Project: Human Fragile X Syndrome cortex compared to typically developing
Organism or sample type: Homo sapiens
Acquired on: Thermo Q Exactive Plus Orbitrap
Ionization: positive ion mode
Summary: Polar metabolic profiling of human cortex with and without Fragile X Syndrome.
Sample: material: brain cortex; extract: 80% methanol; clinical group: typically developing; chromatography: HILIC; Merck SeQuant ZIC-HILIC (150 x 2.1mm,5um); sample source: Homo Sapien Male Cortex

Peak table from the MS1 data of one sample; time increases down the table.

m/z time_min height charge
261.087 5.70 6.1e4 -
328.160 5.72 6.1e5 1
132.098 5.72 5.0e5 -
87.094 5.72 2.8e5 -
502.157 5.72 1.9e5 -
106.087 5.72 1.5e5 -
233.132 5.72 1.3e5 -
200.201 5.72 1.2e5 -
166.097 5.72 1.0e5 -
116.107 5.72 9.2e4 -
84.045 5.75 8.9e5 -
87.027 5.75 6.3e5 -
279.093 5.75 3.2e5 -
500.209 5.75 1.9e5 -
231.097 5.75 1.7e5 -
292.048 5.75 1.4e5 -
186.087 5.75 1.3e5 -
275.171 5.75 1.3e5 -
172.112 5.75 1.3e5 -
507.184 5.75 1.2e5 -
370.233 5.75 1.2e5 -
319.140 5.77 3.1e5 -
274.092 5.77 1.7e5 -
207.080 5.77 1.6e5 -
288.192 5.77 1.5e5 -
215.103 5.77 1.3e5 -
86.071 5.77 7.7e4 -
137.040 5.80 6.1e5 -
292.073 5.80 6.0e5 -
257.147 5.80 5.8e5 -
443.152 5.80 5.4e5 1
106.049 5.80 4.7e5 -
202.071 5.80 3.7e5 -
137.053 5.80 2.7e5 -
138.054 5.80 2.0e5 -
86.100 5.80 1.5e5 -
310.059 5.80 1.5e5 -
332.182 5.80 1.0e5 -
249.108 5.80 9.3e4 -
137.057 5.80 8.9e4 -
373.321 5.80 8.7e4 -
150.052 5.82 6.4e5 -
102.128 5.82 1.4e5 -
184.064 5.82 1.3e5 -
314.146 5.82 1.3e5 -
139.052 5.82 1.3e5 -
283.129 5.82 1.2e5 -
270.085 5.82 1.2e5 -
567.136 5.82 1.0e5 -
258.145 5.82 1.0e5 -
164.092 5.82 9.9e4 -
311.134 5.82 8.7e4 -
118.080 5.84 4.1e5 -
119.035 5.84 4.0e5 -
427.254 5.84 2.7e5 -
310.140 5.84 2.4e5 -
359.103 5.84 1.5e5 -
124.059 5.84 1.4e5 -
292.150 5.84 1.4e5 -
115.039 5.84 1.1e5 -
339.100 5.84 1.1e5 -
575.124 5.87 5.7e5 -
219.080 5.87 4.9e5 -
273.121 5.87 2.6e5 -
279.134 5.87 2.4e5 -
85.011 5.87 2.1e5 -
105.001 5.87 1.9e5 -
118.129 5.87 1.9e5 -
189.067 5.87 1.6e5 -
259.086 5.87 1.3e5 -
440.225 5.87 1.1e5 -
968.515 5.87 1.0e5 -
529.168 5.87 9.7e4 -
188.128 5.89 8.2e5 -
151.058 5.89 6.7e5 -
186.149 5.89 3.8e5 -
188.061 5.89 3.2e5 -
134.031 5.89 3.1e5 -
190.077 5.89 2.9e5 -
267.108 5.89 2.6e5 -
105.037 5.89 2.5e5 -
105.052 5.89 2.2e5 -
253.129 5.89 1.7e5 -
312.166 5.89 1.6e5 -
81.045 5.89 1.3e5 -
117.103 5.89 9.2e4 -
150.052 5.91 6.4e5 -
126.066 5.91 5.0e5 -
118.073 5.91 4.9e5 -
416.286 5.91 3.8e5 1
150.039 5.91 2.7e5 -
137.029 5.91 2.1e5 -
142.065 5.91 1.8e5 -
154.072 5.91 1.2e5 -
171.076 5.91 1.0e5 -
284.197 5.91 7.2e4 -
133.027 5.94 2.2e5 -
118.074 5.94 2.1e5 -
254.111 5.94 1.8e5 -
150.069 5.94 1.6e5 -
